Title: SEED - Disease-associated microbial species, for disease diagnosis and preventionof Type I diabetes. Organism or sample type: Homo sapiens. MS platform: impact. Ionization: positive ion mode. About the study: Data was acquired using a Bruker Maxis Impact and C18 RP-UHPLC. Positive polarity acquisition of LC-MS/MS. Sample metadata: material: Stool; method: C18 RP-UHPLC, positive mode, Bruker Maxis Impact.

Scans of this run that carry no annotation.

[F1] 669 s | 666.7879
666.784:1.000 648.108:0.849 648.444:0.783 648.778:0.386 663.465:0.270 664.468:0.161 649.117:0.105 467.305:0.056 389.250:0.054 383.213:0.054 563.371:0.048 649.451:0.047 496.325:0.045 226.953:0.039 621.409:0.037 447.287:0.034 467.811:0.034

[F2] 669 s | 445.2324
443.335:1.000 445.233:0.301 179.068:0.089 315.095:0.079 259.035:0.072 389.174:0.071 442.444:0.048 107.966:0.030 333.103:0.025 177.023:0.024 443.259:0.023

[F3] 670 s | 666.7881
666.784:1.000 648.441:0.337 648.109:0.336 663.468:0.177 648.781:0.141 664.461:0.092 447.291:0.090 649.115:0.062 621.417:0.055 389.252:0.053 380.250:0.052 438.291:0.049 226.951:0.047 496.334:0.045 505.332:0.038 554.373:0.038 409.268:0.037

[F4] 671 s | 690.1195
667.792:1.000 667.457:0.730 668.125:0.616 668.459:0.335 687.509:0.077 668.793:0.069 688.539:0.048 669.130:0.046 666.781:0.042 667.117:0.035 687.127:0.026 648.444:0.025 687.461:0.024 226.952:0.023 668.044:0.021

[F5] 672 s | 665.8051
663.465:1.000 648.447:0.513 648.113:0.499 447.290:0.350 389.251:0.321 438.289:0.293 409.270:0.282 505.331:0.272 467.309:0.254 662.511:0.238 621.418:0.234 380.251:0.214 226.950:0.196 563.378:0.184 467.810:0.163 351.227:0.158 496.330:0.158 663.693:0.156 525.348:0.155 648.773:0.152 117.090:0.144

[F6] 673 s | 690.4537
667.791:1.000 667.458:0.952 668.124:0.599 668.460:0.275 668.792:0.117 669.130:0.035 666.784:0.034 667.124:0.031 687.528:0.027 688.522:0.021 668.037:0.021

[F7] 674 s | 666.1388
663.465:1.000 664.465:0.463 409.270:0.443 438.288:0.355 467.312:0.352 621.419:0.322 496.329:0.305 505.336:0.303 563.376:0.299 447.294:0.292 648.441:0.258 380.245:0.242 438.790:0.231 389.251:0.202 331.211:0.194 525.355:0.193 663.934:0.184

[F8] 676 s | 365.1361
365.136:1.000 243.099:0.110 158.963:0.058 90.976:0.053 105.035:0.033 163.077:0.026 226.954:0.026

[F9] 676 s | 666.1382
663.466:1.000 409.267:0.536 389.250:0.534 467.310:0.508 438.285:0.467 447.292:0.440 621.421:0.417 496.328:0.387 505.334:0.359 664.469:0.332 563.375:0.311 496.833:0.302 380.247:0.291 663.532:0.291 467.809:0.280 662.538:0.254 409.771:0.247 438.787:0.229

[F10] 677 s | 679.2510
365.136:1.000 337.104:0.479 366.139:0.238 608.472:0.132 338.108:0.114 677.459:0.048 325.214:0.046 677.121:0.036 676.513:0.035 326.215:0.034 389.250:0.034 609.475:0.033 328.230:0.032 607.471:0.032 327.224:0.031 505.329:0.030 563.376:0.030 447.289:0.029 117.092:0.029 677.564:0.029 438.282:0.028 367.139:0.026 621.416:0.022 371.241:0.022 622.425:0.021 409.266:0.021

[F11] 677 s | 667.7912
667.791:1.000 667.456:0.897 668.125:0.688 667.122:0.009 667.633:0.006 666.784:0.006

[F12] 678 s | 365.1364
365.137:1.000 90.978:0.106 158.966:0.091 243.097:0.048 226.951:0.046 105.035:0.031 349.197:0.020 363.183:0.018 363.217:0.017

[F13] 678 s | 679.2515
365.136:1.000 337.106:0.396 366.142:0.238 495.268:0.172 551.328:0.169 608.473:0.159 607.390:0.141 677.123:0.133 338.108:0.112 663.450:0.107 676.793:0.098 608.393:0.093 677.456:0.088 607.472:0.069 327.226:0.063 621.413:0.062 325.216:0.059 389.249:0.057 552.335:0.055 664.454:0.054 438.288:0.051 496.270:0.051 676.507:0.050 447.292:0.047 326.214:0.046 563.376:0.045 409.262:0.041 367.142:0.041 467.313:0.040 677.550:0.036 328.229:0.034

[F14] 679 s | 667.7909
667.791:1.000 667.456:0.896 668.125:0.686 667.119:0.008 666.788:0.006

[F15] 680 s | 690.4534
667.791:1.000 667.456:0.983 668.127:0.674 687.444:0.562 668.460:0.336 668.795:0.131 688.447:0.112 686.441:0.088 687.141:0.067 686.802:0.054 669.126:0.035 687.802:0.024

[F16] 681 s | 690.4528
667.790:1.000 667.456:0.896 668.125:0.658 687.444:0.616 668.460:0.318 687.137:0.149 688.445:0.122 668.794:0.117 686.439:0.097 686.800:0.091 687.807:0.054 669.127:0.028 667.710:0.025

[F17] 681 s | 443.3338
443.333:1.000 389.168:0.148 179.070:0.102 333.106:0.081 441.318:0.063 315.092:0.050 343.168:0.040

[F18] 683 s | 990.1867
989.686:1.000 990.189:0.958 989.476:0.020 989.202:0.020 990.562:0.017

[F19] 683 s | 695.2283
695.225:1.000 667.789:0.605 667.457:0.591 669.128:0.380 668.796:0.373 668.122:0.315 693.212:0.263 691.795:0.221 693.464:0.205 668.458:0.192 693.567:0.171 692.958:0.125 416.311:0.122 693.703:0.120 680.714:0.115 692.130:0.105 669.462:0.101 692.469:0.101 676.568:0.090 226.949:0.087 680.960:0.085 630.533:0.084 677.568:0.066 631.548:0.063 323.276:0.052 631.468:0.052 341.282:0.051 663.454:0.051 680.459:0.051 692.793:0.051 607.387:0.050 447.288:0.049 669.804:0.046 667.403:0.046 677.120:0.046

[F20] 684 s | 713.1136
667.789:1.000 687.138:0.872 667.454:0.812 711.144:0.797 710.812:0.660 686.801:0.569 711.480:0.550 668.122:0.536 687.473:0.459 711.569:0.229 668.456:0.191 687.807:0.146 695.225:0.111 688.141:0.088 668.801:0.085 694.978:0.073 695.478:0.071 693.708:0.065 694.577:0.059 695.730:0.055 693.202:0.055 667.696:0.048 460.280:0.048 709.526:0.044 710.986:0.044 710.489:0.043 682.473:0.042 693.964:0.038 710.157:0.037 688.468:0.034 399.220:0.032 696.225:0.030 400.220:0.029 367.149:0.028 608.463:0.028 287.148:0.027

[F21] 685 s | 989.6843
989.684:1.000 362.930:0.027

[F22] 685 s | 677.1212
365.136:1.000 337.105:0.510 677.122:0.484 607.468:0.199 366.137:0.166 551.329:0.123 607.388:0.111 495.267:0.101 327.224:0.096 325.214:0.089 663.458:0.084 338.110:0.068 265.960:0.055 226.952:0.052 608.472:0.052 675.536:0.051 563.376:0.051 674.549:0.049 361.229:0.049 467.307:0.048 438.289:0.047 496.332:0.047 447.291:0.045 496.835:0.042 673.523:0.039 380.248:0.039 505.332:0.036 525.350:0.035 552.330:0.033 389.251:0.031 326.215:0.027 673.583:0.027 337.057:0.026 409.260:0.026 664.452:0.026

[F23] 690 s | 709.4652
687.138:1.000 686.803:0.803 687.472:0.705 687.806:0.368 365.136:0.281 688.143:0.152 707.488:0.097 366.138:0.083 667.454:0.062 688.479:0.052 686.467:0.047 706.484:0.046 667.789:0.045 686.134:0.042 695.218:0.032 706.564:0.030 707.575:0.030 706.230:0.027 695.487:0.025 668.119:0.025 688.810:0.022 706.743:0.021 694.977:0.021

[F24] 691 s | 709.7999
687.138:1.000 686.804:0.924 687.474:0.656 687.807:0.378 365.137:0.279 688.142:0.141 707.490:0.087 366.140:0.067 688.479:0.047 667.793:0.044 686.466:0.036 695.226:0.033 686.136:0.032 706.480:0.030 667.455:0.030 668.122:0.021

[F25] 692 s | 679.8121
365.137:1.000 337.105:0.413 366.140:0.231 409.270:0.147 438.289:0.144 677.121:0.124 677.458:0.116 676.786:0.115 380.245:0.107 467.307:0.099 496.332:0.085 338.109:0.072 389.252:0.071 467.811:0.055 496.831:0.053 677.789:0.051 505.330:0.050 525.350:0.050 447.290:0.048 186.126:0.048 438.793:0.047 409.771:0.044 380.745:0.039 554.376:0.038 175.134:0.036 677.514:0.036 583.389:0.035 429.283:0.034 117.091:0.034 621.418:0.034 342.224:0.033 351.226:0.030 157.106:0.028 497.337:0.024 612.407:0.024 331.212:0.023

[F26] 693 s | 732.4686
687.142:1.000 686.805:0.996 687.475:0.742 730.495:0.501 730.162:0.370 730.829:0.367 687.808:0.294 688.139:0.183 729.487:0.141 226.951:0.127 729.556:0.124 729.983:0.078 729.815:0.063 688.470:0.059 711.149:0.052 730.237:0.052 417.267:0.051 695.226:0.047 730.301:0.042 686.734:0.041 730.644:0.040 686.143:0.035 362.935:0.034 730.695:0.034 729.644:0.033 663.463:0.033 686.454:0.032 661.548:0.028 710.799:0.028

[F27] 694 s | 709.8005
687.138:1.000 686.804:0.882 687.472:0.613 687.806:0.320 688.142:0.135 365.136:0.117 688.475:0.043 707.493:0.041 706.483:0.028 366.141:0.024

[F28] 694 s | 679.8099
365.137:1.000 337.105:0.485 366.138:0.204 409.269:0.175 438.290:0.153 467.311:0.151 525.353:0.134 389.250:0.119 338.110:0.106 380.247:0.105 447.294:0.098 496.325:0.098 677.459:0.089 438.791:0.082 677.119:0.080 505.335:0.076 409.769:0.075 496.832:0.065 467.811:0.056 554.874:0.056 525.857:0.055 351.231:0.053 367.144:0.052 676.790:0.052 554.375:0.049 621.420:0.046 117.090:0.046 186.124:0.044 410.272:0.042 563.374:0.041 342.221:0.039 157.105:0.039 380.748:0.038 371.242:0.035 583.388:0.032 495.319:0.031

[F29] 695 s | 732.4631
686.804:1.000 687.138:0.985 687.474:0.700 730.493:0.410 730.825:0.380 687.811:0.346 730.156:0.328 688.145:0.154 226.953:0.086 729.486:0.085 729.571:0.074 729.732:0.063 729.984:0.052 687.385:0.050 688.477:0.047 695.233:0.045 687.015:0.028 729.822:0.027 730.690:0.027 706.814:0.026 688.809:0.026 710.802:0.025 730.066:0.023 661.533:0.021 417.272:0.021 663.464:0.020

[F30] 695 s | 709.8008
687.138:1.000 686.804:0.898 687.472:0.676 687.807:0.326 688.139:0.136 365.136:0.096 707.489:0.044 688.476:0.036 366.139:0.028 706.485:0.025

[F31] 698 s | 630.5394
630.543:1.000 226.951:0.473 321.239:0.172 158.965:0.143 542.495:0.130 627.450:0.110 627.576:0.096 628.763:0.076 90.978:0.072 543.488:0.072 627.163:0.061 627.502:0.061 323.251:0.058 628.485:0.057 219.060:0.055 344.225:0.053 280.261:0.052 322.243:0.048 261.147:0.044

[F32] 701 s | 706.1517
687.139:1.000 686.803:0.978 687.473:0.603 687.808:0.232 706.151:0.231 365.137:0.113 688.141:0.063 226.952:0.034 366.140:0.027 703.523:0.022

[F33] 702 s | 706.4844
686.804:1.000 687.139:0.902 687.473:0.539 706.486:0.258 687.806:0.217 365.136:0.089 688.141:0.080 226.953:0.029 703.527:0.021

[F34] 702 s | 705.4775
687.138:1.000 686.804:0.926 687.474:0.533 687.807:0.208 365.136:0.136 705.480:0.130 226.952:0.077 688.144:0.050 366.137:0.033 703.522:0.028

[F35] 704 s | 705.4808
687.138:1.000 686.802:0.951 687.472:0.548 687.807:0.183 705.477:0.178 365.136:0.163 226.952:0.094 688.145:0.044 366.140:0.029 703.522:0.028 158.965:0.024

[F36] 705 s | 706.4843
706.486:1.000 687.138:0.819 686.804:0.778 687.472:0.459 687.807:0.171 365.136:0.126 688.140:0.065 226.952:0.057 688.478:0.022 366.143:0.017

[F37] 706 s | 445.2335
443.335:1.000 445.232:0.261 389.168:0.098 179.069:0.076 315.093:0.053 259.032:0.050 337.101:0.035 333.108:0.035 260.037:0.030 90.976:0.028 345.182:0.028 226.953:0.027 443.436:0.026

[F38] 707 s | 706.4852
706.486:1.000 686.804:0.415 687.139:0.399 687.472:0.236 687.809:0.114 365.137:0.098 226.952:0.045 688.141:0.027 366.139:0.017 688.471:0.011

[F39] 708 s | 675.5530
365.136:1.000 675.553:0.777 337.105:0.535 393.295:0.287 587.498:0.203 366.139:0.167 265.963:0.149 226.954:0.126 409.264:0.111 673.543:0.093 129.988:0.085 496.332:0.078 380.243:0.075 467.305:0.070 389.254:0.067 588.499:0.062 438.294:0.061 438.794:0.058 338.108:0.057 371.243:0.055 409.779:0.055 305.245:0.054 447.288:0.049 525.352:0.045 117.090:0.044 158.965:0.044 313.199:0.040 331.212:0.040 394.299:0.038 90.976:0.036 603.403:0.031 233.177:0.031 351.731:0.030 563.371:0.030 175.135:0.029 342.224:0.029

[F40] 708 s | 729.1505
706.487:1.000 706.152:0.817 706.823:0.613 725.591:0.466 726.595:0.347 707.155:0.328 687.137:0.284 686.805:0.255 687.474:0.142 707.491:0.132 727.596:0.108 705.486:0.105 705.813:0.101 687.809:0.074 707.825:0.039 725.490:0.037 727.461:0.036 685.439:0.035 226.949:0.032 726.502:0.028 706.385:0.027 706.609:0.020
